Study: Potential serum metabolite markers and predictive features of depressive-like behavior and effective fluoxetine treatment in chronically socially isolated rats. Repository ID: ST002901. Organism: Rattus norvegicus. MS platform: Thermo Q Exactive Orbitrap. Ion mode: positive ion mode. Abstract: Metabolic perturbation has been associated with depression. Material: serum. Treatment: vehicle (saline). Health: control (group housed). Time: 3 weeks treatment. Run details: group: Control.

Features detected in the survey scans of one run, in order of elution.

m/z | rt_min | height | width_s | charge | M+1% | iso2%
355.1537 | 21.57 | 8.7e4 | 33 | - | - | -
83.0805 | 21.57 | 3.8e4 | 59 | - | - | -
132.0805 | 21.57 | 2.4e4 | 50 | - | - | -
115.0539 | 21.57 | 2.0e4 | 125 | - | - | -
84.0572 | 21.62 | 3.9e5 | 46 | - | - | -
168.1227 | 21.62 | 1.6e5 | 468 | - | - | -
83.0399 | 21.62 | 4.0e4 | 30 | - | - | -
140.1067 | 21.62 | 2.7e4 | 66 | - | - | -
221.0916 | 21.62 | 2.3e4 | 204 | - | - | -
174.1121 | 21.62 | 2.0e4 | 329 | - | - | -
134.0597 | 21.62 | 2.0e4 | 310 | - | - | -
118.0860 | 21.68 | 1.3e6 | 33 | - | - | -
88.0755 | 21.68 | 1.2e6 | 465 | - | - | -
84.0806 | 21.68 | 9.5e5 | 102 | - | - | -
144.9819 | 21.68 | 7.9e5 | 40 | - | - | -
114.0660 | 21.68 | 7.0e5 | 59 | - | - | -
130.1588 | 21.68 | 6.5e5 | 102 | - | - | -
132.1017 | 21.68 | 6.3e5 | 27 | - | - | -
90.0548 | 21.68 | 5.8e5 | 46 | - | - | -
226.0802 | 21.68 | 5.0e5 | 840 | 1 | 13 | -
128.0703 | 21.68 | 2.7e5 | 195 | - | - | -
209.0538 | 21.68 | 2.0e5 | 840 | - | - | -
168.0385 | 21.68 | 1.6e5 | 804 | 1 | 13 | -
69.0447 | 21.68 | 1.2e5 | 889 | - | - | -
208.0600 | 21.68 | 9.0e4 | 501 | - | - | -
238.0888 | 21.68 | 6.0e4 | 96 | - | - | -
167.0449 | 21.68 | 4.5e4 | 527 | - | - | -
230.2110 | 21.68 | 4.4e4 | 168 | - | - | -
180.0652 | 21.68 | 4.4e4 | 109 | - | - | -
111.0915 | 21.68 | 4.2e4 | 363 | - | - | -
249.1049 | 21.68 | 3.8e4 | 109 | - | - | -
172.1328 | 21.68 | 2.3e4 | 399 | - | - | -
205.0411 | 21.68 | 2.1e4 | 135 | - | - | -
242.9248 | 21.68 | 2.0e4 | 36 | - | - | -
125.0425 | 21.68 | 2.0e4 | 128 | - | - | -
256.2627 | 21.68 | 1.9e4 | 142 | - | - | -
213.1593 | 21.73 | 3.2e4 | 102 | - | - | -
192.1379 | 21.95 | 2.0e4 | 86 | - | - | -
189.1707 | 22.07 | 4.6e4 | 17 | - | - | -
174.1347 | 22.17 | 3.4e5 | 20 | 1 | 5 | -
141.1132 | 22.17 | 2.1e5 | 13 | - | - | -
114.0911 | 22.23 | 2.8e5 | 119 | - | - | -
277.2000 | 22.23 | 2.0e4 | 69 | - | - | -
84.0572 | 22.28 | 4.1e5 | 53 | - | - | -
391.2832 | 22.28 | 6.3e4 | 435 | - | - | -
115.0540 | 22.28 | 2.1e4 | 33 | - | - | -
101.0609 | 22.28 | 1.9e4 | 214 | - | - | -
238.0820 | 22.28 | 1.8e4 | 49 | - | - | -
74.0964 | 22.34 | 1.6e6 | 20 | - | - | -
199.0008 | 22.34 | 3.8e5 | 26 | 1 | 7 | 36
181.0140 | 22.34 | 3.6e5 | 26 | 1 | 7 | 38
226.0116 | 22.34 | 2.1e5 | 26 | - | - | -
228.0070 | 22.34 | 8.6e4 | 26 | - | - | -
131.5333 | 22.34 | 3.9e4 | 30 | - | - | -
143.9806 | 22.34 | 3.2e4 | 23 | - | - | -
132.5310 | 22.34 | 2.9e4 | 17 | - | - | -
111.0200 | 22.34 | 2.9e4 | 30 | - | - | -
185.0071 | 22.34 | 2.1e4 | 17 | - | - | -
139.9876 | 22.39 | 6.0e5 | 26 | 1 | 6 | 39
184.9852 | 22.39 | 4.2e5 | 26 | 1 | 5 | 41
320.2170 | 22.39 | 2.4e5 | 20 | 1 | 14 | -
182.0219 | 22.39 | 4.5e4 | 26 | - | - | -
140.9953 | 22.39 | 3.2e4 | 26 | - | - | -
188.9782 | 22.39 | 3.0e4 | 26 | - | - | -
156.9904 | 22.39 | 2.3e4 | 20 | - | - | -
202.9937 | 22.39 | 2.0e4 | 23 | - | - | -
143.9582 | 22.39 | 1.9e4 | 13 | - | - | -
98.9607 | 22.39 | 1.9e4 | 23 | - | - | -
413.2649 | 22.45 | 4.8e4 | 218 | - | - | -
98.0962 | 22.45 | 1.9e4 | 353 | - | - | -
132.1017 | 22.50 | 6.3e5 | 66 | - | - | -
114.0660 | 22.50 | 6.1e5 | 39 | - | - | -
90.0548 | 22.50 | 5.8e5 | 69 | - | - | -
83.0795 | 22.50 | 3.2e4 | 33 | - | - | -
172.0576 | 22.50 | 2.2e4 | 323 | - | - | -
130.0860 | 22.56 | 3.4e5 | 43 | - | - | -
83.0804 | 22.56 | 3.2e4 | 62 | - | - | -
104.1068 | 22.72 | 1.5e6 | 20 | - | - | -
118.0860 | 22.78 | 1.2e6 | 30 | - | - | -
74.0600 | 22.78 | 4.5e5 | 23 | - | - | -
251.1593 | 22.78 | 7.4e4 | 36 | - | - | -
185.9831 | 22.78 | 3.1e4 | 20 | - | - | -
153.0325 | 22.78 | 2.0e4 | 214 | - | - | -
158.0809 | 22.78 | 2.0e4 | 198 | - | - | -
106.0860 | 22.78 | 2.0e4 | 267 | - | - | -
144.9819 | 22.83 | 9.2e5 | 63 | - | - | -
101.0789 | 22.83 | 2.3e5 | 76 | - | - | -
394.2997 | 22.83 | 2.7e4 | 125 | - | - | -
84.0806 | 22.89 | 9.1e5 | 23 | - | - | -
114.0660 | 22.89 | 6.0e5 | 92 | - | - | -
141.1132 | 22.89 | 2.6e5 | 49 | - | - | -
189.0729 | 22.89 | 7.2e4 | 102 | - | - | -
83.0686 | 22.89 | 5.7e4 | 39 | - | - | -
165.1019 | 22.89 | 1.8e4 | 231 | - | - | -
213.9824 | 22.94 | 6.0e4 | 60 | - | - | -
183.9851 | 22.94 | 4.9e4 | 33 | - | - | -
216.0062 | 22.94 | 4.0e4 | 56 | - | - | -
110.5216 | 22.94 | 2.5e4 | 26 | - | - | -
110.0199 | 23.00 | 2.4e5 | 30 | - | - | -
152.9946 | 23.00 | 8.4e4 | 33 | - | - | -
172.9560 | 23.00 | 4.8e4 | 46 | - | - | -
136.9998 | 23.00 | 4.1e4 | 36 | - | - | -
155.9903 | 23.00 | 2.9e4 | 23 | - | - | -
194.0212 | 23.00 | 2.0e4 | 26 | - | - | -
89.5065 | 23.00 | 1.9e4 | 16 | - | - | -
104.1068 | 23.05 | 1.5e6 | 30 | - | - | -
154.9899 | 23.05 | 1.5e6 | 30 | 1 | 4 | -
138.9951 | 23.05 | 6.6e5 | 26 | 1 | 3 | -
180.9894 | 23.05 | 2.5e5 | 33 | - | - | -
141.9579 | 23.05 | 1.9e5 | 30 | - | - | -
153.0107 | 23.05 | 1.8e5 | 30 | - | - | -
155.9736 | 23.05 | 1.6e5 | 26 | - | - | -
169.9770 | 23.05 | 1.5e5 | 33 | - | - | -
195.0051 | 23.05 | 1.5e5 | 30 | - | - | -
157.0056 | 23.05 | 1.1e5 | 40 | - | - | -
137.9872 | 23.05 | 1.0e5 | 26 | - | - | -
128.9505 | 23.05 | 1.0e5 | 33 | - | - | -
113.9632 | 23.05 | 1.0e5 | 30 | - | - | -
328.9145 | 23.05 | 6.9e4 | 20 | - | - | -
111.9842 | 23.05 | 5.8e4 | 30 | - | - | -
83.0400 | 23.05 | 4.1e4 | 89 | - | - | -
97.9682 | 23.05 | 4.0e4 | 26 | - | - | -
342.9302 | 23.05 | 3.0e4 | 20 | - | - | -
402.9011 | 23.05 | 2.9e4 | 36 | - | - | -
129.9584 | 23.05 | 2.3e4 | 33 | - | - | -
312.9419 | 23.05 | 2.2e4 | 43 | - | - | -
130.5332 | 23.05 | 1.9e4 | 30 | - | - | -
178.0262 | 23.05 | 1.8e4 | 20 | - | - | -
144.9819 | 23.11 | 9.8e5 | 23 | - | - | -
224.0112 | 23.11 | 6.0e5 | 26 | 1 | 8 | -
196.0164 | 23.11 | 4.0e5 | 30 | - | - | -
180.0215 | 23.11 | 2.6e5 | 26 | - | - | -
201.9905 | 23.11 | 1.3e5 | 43 | - | - | -
209.9456 | 23.11 | 9.8e4 | 60 | - | - | -
238.0268 | 23.11 | 9.0e4 | 30 | - | - | -
331.9141 | 23.11 | 3.7e4 | 26 | - | - | -
179.0137 | 23.11 | 3.6e4 | 43 | - | - | -
222.0159 | 23.11 | 3.4e4 | 26 | - | - | -
215.9795 | 23.11 | 2.6e4 | 63 | - | - | -
372.9400 | 23.11 | 2.2e4 | 20 | - | - | -
87.0997 | 23.11 | 2.1e4 | 135 | - | - | -
206.1537 | 23.11 | 1.9e4 | 56 | - | - | -
75.0916 | 23.16 | 1.6e5 | 23 | - | - | -
61.0286 | 23.33 | 1.7e5 | 13 | - | - | -
83.0523 | 23.33 | 4.8e4 | 46 | - | - | -
234.9271 | 23.33 | 2.8e4 | 50 | - | - | -
240.1055 | 23.38 | 8.2e4 | 244 | - | - | -
250.1770 | 23.38 | 5.1e4 | 224 | - | - | -
195.9931 | 23.38 | 2.2e4 | 221 | - | - | -
130.1587 | 23.44 | 5.9e5 | 13 | - | - | -
195.1224 | 23.44 | 3.1e5 | 890 | - | - | -
124.0391 | 23.49 | 2.1e5 | 517 | - | - | -
152.0258 | 23.49 | 3.1e4 | 257 | - | - | -
221.0916 | 23.49 | 2.2e4 | 201 | - | - | -
115.0539 | 23.49 | 1.9e4 | 201 | - | - | -
133.0857 | 23.49 | 1.8e4 | 346 | - | - | -
118.0860 | 23.55 | 1.2e6 | 49 | - | - | -
171.1377 | 23.55 | 6.2e4 | 626 | - | - | -
151.0305 | 23.55 | 1.9e4 | 135 | - | - | -
84.0806 | 23.61 | 9.6e5 | 79 | - | - | -
144.9818 | 23.61 | 8.8e5 | 63 | - | - | -
123.0550 | 23.61 | 7.4e5 | 129 | - | - | -
130.1588 | 23.61 | 5.6e5 | 36 | - | - | -
173.0781 | 23.61 | 2.8e5 | 531 | - | - | -
141.1131 | 23.61 | 2.5e5 | 27 | - | - | -
124.0886 | 23.61 | 2.0e5 | 211 | - | - | -
393.2965 | 23.61 | 9.5e4 | 237 | - | - | -
238.0823 | 23.61 | 2.4e4 | 109 | - | - | -
232.1116 | 23.66 | 6.1e4 | 488 | - | - | -
270.9768 | 23.66 | 2.0e4 | 181 | - | - | -
186.0182 | 23.66 | 1.9e4 | 145 | - | - | -
60.0559 | 23.72 | 2.4e5 | 17 | - | - | -
100.0790 | 23.72 | 3.5e4 | 40 | - | - | -
82.0479 | 23.77 | 1.8e5 | 16 | - | - | -
83.0802 | 23.77 | 3.6e4 | 43 | - | - | -
74.0599 | 23.83 | 4.2e5 | 76 | - | - | -
141.1131 | 23.83 | 2.7e5 | 13 | - | - | -
496.3383 | 23.83 | 2.9e4 | 99 | - | - | -
224.0648 | 23.83 | 2.4e4 | 96 | - | - | -
123.0911 | 23.83 | 2.1e4 | 23 | - | - | -
810.5967 | 23.83 | 1.9e4 | 128 | - | - | -
372.3180 | 23.99 | 2.0e4 | 86 | - | - | -
193.9732 | 23.99 | 1.9e4 | 92 | - | - | -
61.0398 | 24.04 | 1.1e6 | 448 | - | - | -
102.0548 | 24.04 | 2.8e5 | 49 | 1 | 7 | -
141.1132 | 24.04 | 2.6e5 | 53 | - | - | -
90.9765 | 24.04 | 2.1e5 | 478 | - | - | -
61.0286 | 24.04 | 1.9e5 | 95 | - | - | -
83.0402 | 24.04 | 3.8e4 | 30 | - | - | -
174.0814 | 24.04 | 2.6e4 | 145 | - | - | -
152.0996 | 24.04 | 1.9e4 | 92 | - | - | -
90.0548 | 24.10 | 5.2e5 | 145 | - | - | -
138.0547 | 24.10 | 4.3e4 | 257 | - | - | -
206.9914 | 24.15 | 4.5e4 | 36 | - | - | -
193.9771 | 24.15 | 2.0e4 | 33 | - | - | -
164.1067 | 24.15 | 1.9e4 | 336 | - | - | -
208.9903 | 24.26 | 3.3e4 | 33 | - | - | -
74.0599 | 24.32 | 4.1e5 | 56 | - | - | -
190.9789 | 24.32 | 3.0e5 | 33 | 1 | 7 | 50
194.9747 | 24.32 | 1.0e5 | 33 | - | - | -
